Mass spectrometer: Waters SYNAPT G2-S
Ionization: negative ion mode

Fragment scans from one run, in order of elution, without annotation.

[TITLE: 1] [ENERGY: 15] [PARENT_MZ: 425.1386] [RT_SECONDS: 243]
# Ion m/z, RelativeIntensity
113.0250, 999
135.0453, 275
138.0635, 257
150.0586, 287
156.9593, 247
161.0650, 712
162.0292, 277
185.1187, 257
204.0665, 297
205.1174, 409
205.1256, 684
221.1522, 287
225.0772, 287
233.0527, 317
251.0664, 257
251.0752, 267
253.0178, 465
253.0704, 307
271.8673, 267
274.0994, 326
278.1079, 247
287.1620, 425
290.9565, 415
305.1718, 287
320.1823, 277
337.1162, 574
356.1390, 267
381.0942, 841
$$$$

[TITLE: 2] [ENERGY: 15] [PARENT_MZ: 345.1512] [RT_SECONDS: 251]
# Ion m/z, RelativeIntensity
72.9935, 469
85.0311, 654
116.0124, 345
116.9261, 382
136.0503, 581
148.8911, 999
158.0179, 363
159.0927, 345
161.9945, 291
164.0345, 273
169.0481, 291
172.1290, 254
187.0075, 327
215.0691, 273
225.0859, 418
230.0520, 254
233.0777, 454
236.9999, 836
239.1471, 345
263.0615, 363
267.0552, 436
268.1025, 490
286.1304, 382
317.1745, 636
345.1545, 785
$$$$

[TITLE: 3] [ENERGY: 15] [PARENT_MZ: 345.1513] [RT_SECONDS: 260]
# Ion m/z, RelativeIntensity
75.0092, 88
79.9546, 143
85.0311, 88
88.9651, 62
104.9296, 55
107.0505, 66
113.0994, 80
121.0299, 168
143.9524, 91
161.9041, 88
173.0605, 121
181.0808, 80
183.1384, 146
191.0127, 55
193.1153, 176
209.0802, 999
210.0763, 62
237.0168, 150
245.1246, 110
249.0752, 62
280.9388, 88
281.0049, 99
282.0609, 77
286.7826, 99
309.0656, 77
345.1491, 409
$$$$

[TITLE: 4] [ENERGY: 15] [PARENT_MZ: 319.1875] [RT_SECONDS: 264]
# Ion m/z, RelativeIntensity
83.0492, 115
86.9742, 119
99.9242, 258
108.9757, 133
122.0797, 112
123.0435, 154
194.9728, 167
199.0618, 126
200.0482, 195
201.0538, 781
207.1343, 119
215.0708, 119
217.0451, 112
239.1328, 216
245.0814, 105
252.0324, 147
275.1900, 194
275.1989, 145
277.2097, 133
284.6906, 126
299.0202, 105
319.1884, 999
$$$$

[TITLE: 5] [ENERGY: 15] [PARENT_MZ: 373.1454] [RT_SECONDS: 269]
# Ion m/z, RelativeIntensity
98.0602, 617
106.9826, 298
113.0228, 520
113.0273, 347
123.0814, 361
131.0323, 425
131.8958, 359
149.9079, 298
168.0036, 468
215.0196, 765
222.8496, 595
230.0106, 999
241.8850, 319
243.8313, 510
257.1559, 531
264.0250, 340
285.0152, 383
313.0911, 638
331.0380, 659
357.1480, 999
$$$$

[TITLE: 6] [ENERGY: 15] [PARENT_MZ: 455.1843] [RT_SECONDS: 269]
# Ion m/z, RelativeIntensity
115.0046, 233
123.0437, 227
160.0407, 227
163.1116, 311
171.8764, 353
175.9707, 269
205.1244, 302
208.9865, 252
209.1540, 227
210.0655, 243
212.0139, 722
217.1573, 369
233.1478, 235
234.1551, 420
235.1688, 243
236.1751, 269
239.1205, 302
239.1292, 252
245.0664, 243
261.1482, 596
270.1613, 319
279.1606, 445
281.1000, 277
325.0634, 680
328.1171, 243
333.0555, 411
340.0702, 285
455.1847, 999
$$$$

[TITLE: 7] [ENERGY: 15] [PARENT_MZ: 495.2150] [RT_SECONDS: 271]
# Ion m/z, RelativeIntensity
85.0299, 31
113.0248, 46
319.1876, 999
320.1905, 221
321.1955, 20
495.2149, 102
$$$$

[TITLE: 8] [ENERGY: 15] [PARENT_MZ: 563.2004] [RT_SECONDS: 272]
# Ion m/z, RelativeIntensity
113.0227, 22
127.0527, 153
128.0349, 45
145.0619, 157
146.0650, 39
181.1455, 21
207.1479, 62
208.1520, 116
225.1576, 34
253.1570, 21
269.1478, 455
270.1515, 656
271.1471, 26
271.1537, 54
275.1985, 26
293.1539, 33
319.1872, 999
320.1913, 153
321.1940, 31
401.1863, 26
495.2149, 208
496.2188, 47
517.2017, 26
563.2003, 46
$$$$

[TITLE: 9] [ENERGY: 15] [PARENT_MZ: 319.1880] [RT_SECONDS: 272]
# Ion m/z, RelativeIntensity
93.0288, 70
112.0177, 35
124.0033, 46
136.9088, 55
146.0438, 61
148.0526, 37
149.0592, 72
167.9669, 33
169.0295, 35
183.0043, 35
183.0440, 61
183.0632, 57
185.0582, 61
195.1212, 96
197.9283, 29
198.0707, 37
212.1088, 44
229.0830, 29
231.1404, 85
235.0611, 75
254.1462, 39
255.1732, 28
258.1908, 42
260.0881, 28
267.8221, 35
273.1805, 42
275.1354, 63
319.1875, 999
$$$$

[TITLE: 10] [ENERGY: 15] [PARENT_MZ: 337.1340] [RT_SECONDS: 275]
# Ion m/z, RelativeIntensity
74.0244, 50
99.0546, 32
106.0423, 26
109.0312, 37
109.0407, 106
127.0510, 606
128.0349, 99
128.0562, 49
140.1075, 259
145.0615, 652
146.0588, 22
146.0627, 78
176.1431, 37
185.0591, 28
207.1487, 639
208.1514, 114
221.8607, 23
225.1114, 35
225.1583, 41
225.8037, 23
246.8939, 37
251.1374, 181
260.1269, 59
260.1326, 52
269.1487, 999
270.1523, 263
271.1575, 40
291.1282, 24
$$$$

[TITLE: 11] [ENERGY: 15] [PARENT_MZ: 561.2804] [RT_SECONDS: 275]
# Ion m/z, RelativeIntensity
109.0399, 22
123.0798, 22
126.0910, 27
127.0510, 108
140.1083, 26
145.0563, 34
145.0617, 165
155.1100, 35
166.9992, 35
189.1410, 21
205.0834, 22
207.1481, 111
225.1077, 32
251.1387, 61
269.1479, 999
269.1736, 27
270.1516, 172
271.1579, 39
345.1498, 29
383.1672, 20
427.1516, 119
494.0488, 37
561.2800, 194
$$$$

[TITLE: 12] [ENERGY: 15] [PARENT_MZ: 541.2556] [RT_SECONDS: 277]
# Ion m/z, RelativeIntensity
65.0064, 78
142.9652, 41
172.8846, 42
174.9579, 61
231.0662, 45
249.1114, 45
269.1483, 200
272.0546, 51
275.0774, 58
276.0364, 50
299.1962, 42
300.1225, 48
333.2032, 999
334.0574, 64
334.2028, 267
335.2098, 84
383.0906, 91
383.0996, 48
385.1168, 44
404.1228, 56
427.0388, 58
429.0980, 57
436.1190, 62
494.0521, 86
495.2123, 58
496.0590, 45
531.7924, 76
541.2507, 106
$$$$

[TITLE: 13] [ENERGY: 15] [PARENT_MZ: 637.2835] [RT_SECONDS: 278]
# Ion m/z, RelativeIntensity
136.0542, 306
145.0588, 306
174.0592, 306
231.0326, 693
251.9624, 322
264.8722, 370
266.9871, 370
281.0487, 306
335.0967, 306
337.0439, 370
347.1660, 370
359.8917, 306
366.0756, 435
367.1355, 483
377.1645, 419
393.0221, 322
423.1489, 419
432.1190, 483
433.1183, 467
447.0826, 999
455.0958, 322
459.9495, 370
523.8027, 354
547.8281, 596
566.2243, 516
569.2246, 403
595.2449, 387
604.6052, 338
$$$$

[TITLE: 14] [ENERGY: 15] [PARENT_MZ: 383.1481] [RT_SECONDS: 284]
# Ion m/z, RelativeIntensity
96.9597, 497
96.9639, 100
100.9342, 66
106.9806, 122
112.9848, 87
157.8513, 66
193.0344, 159
205.1218, 119
209.0797, 77
216.1770, 79
225.8679, 85
259.1779, 210
259.1884, 102
260.1832, 127
261.0643, 85
262.0299, 95
264.0056, 98
268.1563, 63
269.1489, 71
275.2016, 172
279.1089, 145
291.1238, 66
303.1527, 82
306.1443, 87
319.1745, 125
319.1904, 719
349.0817, 103
383.1495, 999
$$$$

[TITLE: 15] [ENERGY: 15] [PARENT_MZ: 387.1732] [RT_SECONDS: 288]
# Ion m/z, RelativeIntensity
275.1987, 54
319.1876, 999
320.1908, 227
387.1729, 118
$$$$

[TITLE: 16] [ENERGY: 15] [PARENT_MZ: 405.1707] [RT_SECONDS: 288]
# Ion m/z, RelativeIntensity
59.0148, 75
113.0260, 241
145.0638, 121
156.8874, 79
159.8908, 92
160.0506, 129
174.0315, 82
185.0975, 96
186.2252, 233
193.0333, 100
216.0546, 96
224.8596, 154
231.0558, 96
231.0644, 108
233.0794, 208
270.1554, 166
299.1624, 79
310.0364, 125
319.1898, 106
320.1830, 150
320.1944, 148
321.1954, 204
326.0457, 92
347.1529, 83
360.7919, 71
361.1765, 135
361.1849, 109
405.1698, 999
$$$$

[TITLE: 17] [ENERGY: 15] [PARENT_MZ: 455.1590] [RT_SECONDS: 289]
# Ion m/z, RelativeIntensity
135.1138, 25
187.1086, 24
195.0789, 55
201.9925, 27
212.0848, 50
213.0575, 22
213.0815, 26
217.0328, 22
243.8733, 20
257.1523, 21
259.0952, 20
273.1832, 26
275.2004, 72
279.1570, 23
319.1874, 999
320.1907, 331
343.9252, 21
363.6519, 23
374.0482, 47
387.1743, 635
388.1726, 147
$$$$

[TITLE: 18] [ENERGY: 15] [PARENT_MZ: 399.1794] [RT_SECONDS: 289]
# Ion m/z, RelativeIntensity
95.0141, 6
144.1124, 9
180.9235, 5
184.9485, 7
195.0504, 10
219.0215, 5
219.8838, 9
225.1062, 6
225.1517, 13
263.0646, 9
265.1155, 12
266.1053, 7
280.0528, 11
286.0384, 5
296.8241, 11
297.0965, 9
308.8604, 6
314.8794, 9
319.1896, 5
327.1179, 6
331.0722, 5
335.0678, 10
358.7874, 8
359.3454, 9
380.0456, 6
393.3557, 7
395.3872, 8
399.1806, 999
$$$$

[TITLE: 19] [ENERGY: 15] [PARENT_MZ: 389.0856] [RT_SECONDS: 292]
# Ion m/z, RelativeIntensity
79.9565, 86
137.0249, 177
152.0121, 102
152.0497, 65
165.0202, 86
166.0264, 163
167.0351, 295
168.0379, 69
180.0417, 541
187.0781, 74
203.0687, 77
215.0695, 79
218.0932, 84
219.0663, 64
219.0985, 67
220.0709, 94
233.0803, 323
234.0841, 84
235.0964, 553
236.1012, 73
248.1015, 113
250.1184, 204
263.1252, 147
289.1039, 79
292.0919, 90
307.1133, 98
307.1190, 97
389.0858, 999
$$$$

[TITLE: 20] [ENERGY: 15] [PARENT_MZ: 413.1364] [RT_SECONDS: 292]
# Ion m/z, RelativeIntensity
75.0070, 57
85.0295, 47
85.1210, 37
113.0241, 155
113.9426, 40
152.0434, 52
171.0880, 45
180.0351, 34
184.0465, 35
204.0775, 61
237.1118, 61
241.2720, 37
261.8836, 33
269.1371, 48
270.0822, 33
276.0978, 44
294.8889, 35
300.0509, 62
301.0648, 54
308.8575, 34
309.0772, 35
327.1448, 49
332.1828, 49
345.1515, 999
346.1533, 76
347.1503, 57
348.9100, 34
367.1337, 44
$$$$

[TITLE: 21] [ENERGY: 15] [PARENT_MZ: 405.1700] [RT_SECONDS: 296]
# Ion m/z, RelativeIntensity
99.9230, 153
121.0679, 121
133.0164, 121
163.0382, 177
164.0419, 177
164.9138, 168
174.0720, 185
189.0927, 185
201.0393, 298
205.0828, 169
210.0750, 121
226.8683, 129
231.0622, 169
231.1027, 177
235.0614, 153
240.0283, 322
253.0595, 427
255.1372, 226
267.0613, 161
269.1486, 322
270.0557, 153
316.1588, 193
328.1125, 129
334.8080, 234
337.1382, 129
337.1667, 999
338.1568, 153
375.4476, 137
$$$$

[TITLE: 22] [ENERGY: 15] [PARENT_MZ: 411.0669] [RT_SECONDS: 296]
# Ion m/z, RelativeIntensity
113.0255, 433
130.0719, 270
138.0322, 229
148.0564, 250
156.0571, 229
162.8915, 583
169.1234, 291
191.1062, 219
194.0547, 219
194.9030, 229
209.0843, 281
219.0688, 219
235.0946, 763
241.9654, 510
245.1625, 749
247.0973, 596
249.1085, 323
250.1195, 229
282.1884, 239
289.0653, 427
323.1334, 239
329.0966, 354
344.1121, 375
345.1530, 999
346.1590, 270
351.0031, 260
363.4194, 219
411.0673, 302
$$$$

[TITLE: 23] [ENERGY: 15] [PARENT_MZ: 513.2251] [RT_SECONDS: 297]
# Ion m/z, RelativeIntensity
114.9882, 311
125.0592, 198
130.9659, 895
135.0788, 179
163.0244, 273
164.1414, 198
174.0893, 198
174.9558, 999
183.9565, 509
191.0159, 273
194.9022, 273
195.9864, 189
199.0788, 349
205.0862, 179
215.0055, 302
217.0834, 198
243.1277, 283
267.9265, 207
286.8654, 424
294.0750, 311
296.1065, 273
301.0667, 264
313.1221, 311
336.1943, 217
349.1956, 189
352.7815, 254
382.0776, 198
475.0910, 368
$$$$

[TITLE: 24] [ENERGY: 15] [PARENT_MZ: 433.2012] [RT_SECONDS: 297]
# Ion m/z, RelativeIntensity
96.0217, 836
98.0672, 726
99.9266, 272
119.9436, 327
138.0379, 327
164.0727, 527
175.0223, 308
186.8686, 799
192.9210, 418
211.1315, 890
231.8611, 472
235.0611, 291
239.1553, 581
241.0857, 599
243.8774, 328
244.8748, 307
259.0928, 400
261.0725, 599
277.0426, 400
287.1747, 999
303.8456, 636
312.0940, 363
327.1704, 400
347.8013, 291
354.1317, 654
365.1855, 291
388.3320, 454
416.1934, 345
$$$$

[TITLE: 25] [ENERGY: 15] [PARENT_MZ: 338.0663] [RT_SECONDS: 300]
# Ion m/z, RelativeIntensity
80.9788, 53
108.0220, 29
145.0272, 33
146.0364, 132
155.9516, 30
158.0367, 39
159.0441, 293
159.0483, 71
160.0487, 125
162.1909, 20
176.1157, 24
189.0539, 44
214.0872, 24
216.1017, 103
221.0796, 29
256.0975, 20
258.1121, 999
259.0578, 50
259.1154, 265
320.8415, 26
$$$$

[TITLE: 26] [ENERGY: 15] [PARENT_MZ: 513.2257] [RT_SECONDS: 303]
# Ion m/z, RelativeIntensity
71.0141, 53
89.9693, 46
102.8751, 44
113.0236, 79
121.0655, 52
135.0834, 42
148.0521, 49
150.0678, 203
151.0719, 125
157.0875, 101
158.0909, 63
163.0759, 49
164.0791, 64
164.0876, 125
174.9552, 125
174.9616, 50
179.1054, 408
180.1085, 114
231.1426, 50
295.0681, 60
318.1844, 71
322.1737, 52
336.1914, 430
337.1976, 875
338.2015, 214
397.3765, 94
412.3725, 50
513.2260, 999
$$$$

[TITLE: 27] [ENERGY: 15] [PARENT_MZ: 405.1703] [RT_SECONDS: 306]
# Ion m/z, RelativeIntensity
116.9280, 518
117.9371, 438
119.0531, 537
124.1246, 666
159.0452, 906
168.1434, 500
189.0660, 407
191.0580, 426
193.0522, 906
199.0834, 462
205.0827, 999
215.0666, 444
216.1127, 481
222.0348, 500
229.0867, 481
231.1620, 666
258.1138, 574
259.0982, 407
269.1509, 833
273.1714, 407
284.8076, 407
285.1483, 647
301.1727, 666
338.0963, 407
341.1753, 883
349.1223, 444
349.2017, 721
390.0902, 759
$$$$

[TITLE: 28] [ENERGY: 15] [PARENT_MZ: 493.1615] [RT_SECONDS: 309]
# Ion m/z, RelativeIntensity
148.8965, 171
149.0600, 999
162.0227, 201
169.1233, 481
181.9812, 280
184.8779, 280
211.8718, 194
219.1302, 237
219.1411, 345
219.1734, 280
225.7633, 208
245.8534, 187
263.1180, 172
285.1129, 481
285.1278, 187
285.8037, 194
294.0899, 388
317.1906, 251
318.0224, 323
318.2265, 180
321.9730, 172
338.1028, 223
341.8365, 187
356.8273, 172
357.1414, 201
361.1450, 604
383.1639, 216
447.1608, 316
$$$$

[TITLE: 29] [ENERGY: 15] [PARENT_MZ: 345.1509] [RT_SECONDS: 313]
# Ion m/z, RelativeIntensity
112.0163, 219
146.0345, 390
153.0897, 280
153.1281, 256
166.9097, 231
169.1273, 219
171.0823, 268
185.0592, 219
218.8823, 205
227.0600, 280
229.1432, 426
255.0986, 366
257.1707, 256
258.0072, 280
262.9321, 219
263.0897, 183
263.2751, 512
267.1134, 999
269.0728, 195
278.1827, 305
328.1512, 195
345.1536, 804
$$$$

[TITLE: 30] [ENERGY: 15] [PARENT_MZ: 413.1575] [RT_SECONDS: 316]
# Ion m/z, RelativeIntensity
98.0842, 9
107.0514, 8
127.0007, 11
144.9050, 12
150.9130, 10
174.0522, 11
187.0035, 8
210.0207, 9
217.1208, 9
218.0844, 8
220.0734, 8
229.8409, 8
237.1465, 10
251.1261, 11
251.8278, 8
279.7082, 12
295.1021, 8
325.7127, 8
333.2024, 15
338.9560, 9
346.0647, 8
349.3943, 11
365.1400, 16
368.1562, 9
370.1634, 10
383.1073, 12
404.4748, 15
413.1564, 999
$$$$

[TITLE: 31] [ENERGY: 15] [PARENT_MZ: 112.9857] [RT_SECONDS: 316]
# Ion m/z, RelativeIntensity
53.7443, 999
$$$$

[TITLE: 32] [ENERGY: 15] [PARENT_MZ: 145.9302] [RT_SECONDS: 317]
# Ion m/z, RelativeIntensity
63.5293, 999
$$$$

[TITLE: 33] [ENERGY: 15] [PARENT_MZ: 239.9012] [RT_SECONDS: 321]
# Ion m/z, RelativeIntensity
130.9637, 288
130.9689, 362
131.8956, 372
132.9036, 999
134.0535, 356
143.0673, 339
148.8988, 354
149.9075, 660
150.9139, 576
153.0244, 576
$$$$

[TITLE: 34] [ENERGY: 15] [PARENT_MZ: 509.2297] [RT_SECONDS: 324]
# Ion m/z, RelativeIntensity
85.0295, 20
113.0246, 56
175.0225, 27
333.2021, 999
334.2049, 296
509.2272, 66
$$$$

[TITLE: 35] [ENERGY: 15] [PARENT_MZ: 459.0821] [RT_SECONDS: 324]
# Ion m/z, RelativeIntensity
104.0361, 217
109.0639, 457
114.0286, 421
124.8650, 241
160.9647, 217
161.0286, 566
172.0826, 241
174.9548, 229
182.7847, 301
199.0411, 361
214.9342, 842
227.0618, 217
239.0320, 337
239.0692, 349
240.0336, 253
241.1187, 710
250.9955, 361
263.0287, 253
283.0560, 999
285.1065, 217
285.6846, 277
322.0032, 313
324.7566, 590
356.6678, 277
393.1498, 229
401.1800, 349
401.9684, 337
459.0775, 684
$$$$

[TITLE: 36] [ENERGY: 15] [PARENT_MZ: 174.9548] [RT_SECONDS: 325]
# Ion m/z, RelativeIntensity
59.1700, 999
$$$$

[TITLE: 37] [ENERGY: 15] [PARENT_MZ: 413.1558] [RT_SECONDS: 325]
# Ion m/z, RelativeIntensity
109.1027, 118
142.9452, 73
167.9141, 76
187.0058, 92
194.0705, 73
202.0142, 57
233.8608, 83
234.0868, 80
237.1046, 54
267.1719, 83
287.0830, 96
300.9086, 70
327.8116, 83
335.0981, 54
345.1523, 48
373.2305, 70
375.2171, 57
406.1023, 99
413.1577, 999
$$$$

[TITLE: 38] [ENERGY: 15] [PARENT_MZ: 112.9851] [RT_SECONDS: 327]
# Ion m/z, RelativeIntensity
99.9239, 999
$$$$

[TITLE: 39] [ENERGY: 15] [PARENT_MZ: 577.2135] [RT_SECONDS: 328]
# Ion m/z, RelativeIntensity
91.9142, 257
99.0085, 267
160.9203, 219
193.8977, 210
221.0702, 257
223.0803, 229
226.9993, 305
238.9300, 181
243.0744, 267
244.9057, 229
267.1580, 371
268.1557, 333
291.1167, 286
307.8512, 200
308.8917, 210
324.0621, 200
333.1980, 706
333.2060, 999
334.2064, 648
335.2134, 419
335.2550, 210
335.9678, 305
385.0608, 305
404.2053, 314
443.0091, 257
484.7484, 190
509.2219, 295
532.1339, 181
$$$$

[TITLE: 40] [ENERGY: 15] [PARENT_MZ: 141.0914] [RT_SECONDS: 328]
# Ion m/z, RelativeIntensity
99.5713, 533
116.4342, 999
$$$$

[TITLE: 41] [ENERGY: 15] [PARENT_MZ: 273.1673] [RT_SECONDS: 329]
# Ion m/z, RelativeIntensity
135.0436, 411
139.1126, 735
140.1180, 470
143.0666, 646
149.9060, 999
159.0450, 588
162.0627, 940
166.8595, 435
166.8660, 524
178.0627, 705
193.0909, 558
193.1633, 558
201.0524, 529
227.0315, 470
$$$$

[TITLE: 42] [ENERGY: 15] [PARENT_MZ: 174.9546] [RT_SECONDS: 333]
# Ion m/z, RelativeIntensity
159.8922, 999
$$$$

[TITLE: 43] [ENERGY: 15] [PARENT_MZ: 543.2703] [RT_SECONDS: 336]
# Ion m/z, RelativeIntensity
85.0300, 11
113.0258, 20
129.0181, 5
149.0587, 5
277.2135, 5
337.2328, 12
425.2468, 16
451.2583, 6
461.1332, 20
462.1352, 6
526.2642, 7
543.2711, 999
$$$$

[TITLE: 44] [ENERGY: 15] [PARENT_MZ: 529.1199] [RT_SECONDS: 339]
# Ion m/z, RelativeIntensity
113.0246, 33
114.9527, 32
118.9672, 41
145.0139, 62
149.0603, 125
205.0956, 31
218.1316, 64
226.9945, 28
240.1116, 30
256.9520, 30
258.1238, 41
261.2192, 31
274.0772, 28
285.0758, 30
285.1076, 50
286.1077, 96
286.1127, 46
300.2789, 32
356.1208, 27
371.0351, 35
376.9398, 29
404.1461, 36
460.0807, 33
461.1357, 999
461.8219, 32
462.1342, 260
462.1461, 144
495.1159, 33
$$$$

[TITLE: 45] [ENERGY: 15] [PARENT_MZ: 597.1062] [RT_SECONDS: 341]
# Ion m/z, RelativeIntensity
112.9849, 292
113.0272, 430
140.9489, 599
183.9846, 584
224.8046, 569
265.0574, 876
265.9884, 461
287.7735, 307
288.0289, 492
299.0580, 369
325.0901, 292
331.0481, 384
333.0417, 379
333.0493, 337
353.0210, 830
353.1244, 292
393.9708, 323
421.1281, 569
447.8939, 292
452.1157, 384
453.2608, 292
462.1311, 799
484.1099, 384
484.9818, 307
486.1308, 292
528.2476, 999
531.2020, 476
536.0178, 292
$$$$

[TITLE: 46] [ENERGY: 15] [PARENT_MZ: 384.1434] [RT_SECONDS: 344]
# Ion m/z, RelativeIntensity
79.9585, 71
85.0283, 40
87.0114, 44
95.0434, 22
106.9815, 24
111.0081, 27
113.0227, 44
124.0077, 22
150.0189, 20
163.0745, 21
174.0280, 18
180.9198, 21
207.8597, 25
211.1348, 72
220.0642, 676
221.0699, 41
222.0608, 33
227.8903, 18
240.9034, 18
247.0556, 26
263.0971, 17
270.8854, 21
284.0331, 23
300.3016, 19
303.1203, 18
326.9254, 19
352.1230, 23
384.1439, 999
$$$$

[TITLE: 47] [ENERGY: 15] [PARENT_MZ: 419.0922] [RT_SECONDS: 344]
# Ion m/z, RelativeIntensity
85.0272, 135
114.0262, 73
121.9982, 93
123.0072, 78
146.0638, 78
146.9608, 93
147.9142, 102
151.9254, 73
159.0433, 78
173.0599, 78
175.0223, 81
201.0470, 151
220.9572, 104
228.0414, 999
229.0528, 109
229.1395, 87
238.8890, 113
241.0858, 131
243.0531, 186
243.0651, 305
286.1661, 84
297.1646, 102
307.0839, 75
307.7299, 73
313.1411, 90
347.1839, 151
375.9724, 125
385.1264, 134
$$$$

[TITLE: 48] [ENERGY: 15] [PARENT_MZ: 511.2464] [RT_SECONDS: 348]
# Ion m/z, RelativeIntensity
68.0502, 586
112.9873, 449
115.0023, 469
124.0773, 571
149.0966, 571
152.9222, 449
177.0545, 469
179.1048, 836
197.0022, 877
219.0611, 489
257.0192, 999
261.8856, 918
266.0936, 673
271.0927, 510
271.1897, 571
295.0755, 489
329.8661, 857
334.2082, 530
335.2206, 998
335.8078, 449
337.2247, 592
352.8206, 632
357.0002, 550
377.2248, 550
399.0639, 550
467.0904, 775
476.7273, 693
492.1860, 469
$$$$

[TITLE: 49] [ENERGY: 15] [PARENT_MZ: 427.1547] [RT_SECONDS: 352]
# Ion m/z, RelativeIntensity
85.0307, 684
103.0054, 239
113.0223, 962
117.0179, 250
128.0328, 268
136.0496, 342
149.9082, 305
150.0698, 435
163.1092, 361
167.0724, 240
175.0308, 240
177.1247, 379
181.1217, 527
185.1216, 305
189.1259, 287
191.1070, 629
200.9625, 481
201.0515, 268
204.0883, 351
207.1404, 444
225.1847, 250
233.1110, 462
251.1273, 999
273.0485, 527
283.1370, 453
292.1250, 398
388.9356, 527
421.1107, 333
$$$$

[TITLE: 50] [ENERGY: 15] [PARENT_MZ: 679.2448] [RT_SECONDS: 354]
# Ion m/z, RelativeIntensity
117.9300, 957
227.9348, 538
264.0871, 622
267.1521, 941
282.0830, 555
283.1128, 353
292.1610, 353
308.1459, 336
322.1376, 538
353.9713, 437
371.7559, 622
388.6888, 403
389.0530, 370
411.1654, 454
436.8476, 488
441.0707, 622
460.1191, 370
479.2016, 773
480.7050, 387
486.2331, 370
533.2316, 706
543.2412, 471
543.2555, 502
543.2733, 999
564.2450, 858
567.1971, 908
586.5718, 437
610.2413, 353
$$$$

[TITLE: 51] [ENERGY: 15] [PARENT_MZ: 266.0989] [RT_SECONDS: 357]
# Ion m/z, RelativeIntensity
128.0378, 432
132.9061, 343
150.9128, 313
155.8606, 224
165.0542, 865
172.9948, 432
174.0307, 581
182.0367, 239
195.0969, 298
198.1175, 462
219.1027, 999
222.0808, 745
223.0230, 239
223.0564, 268
$$$$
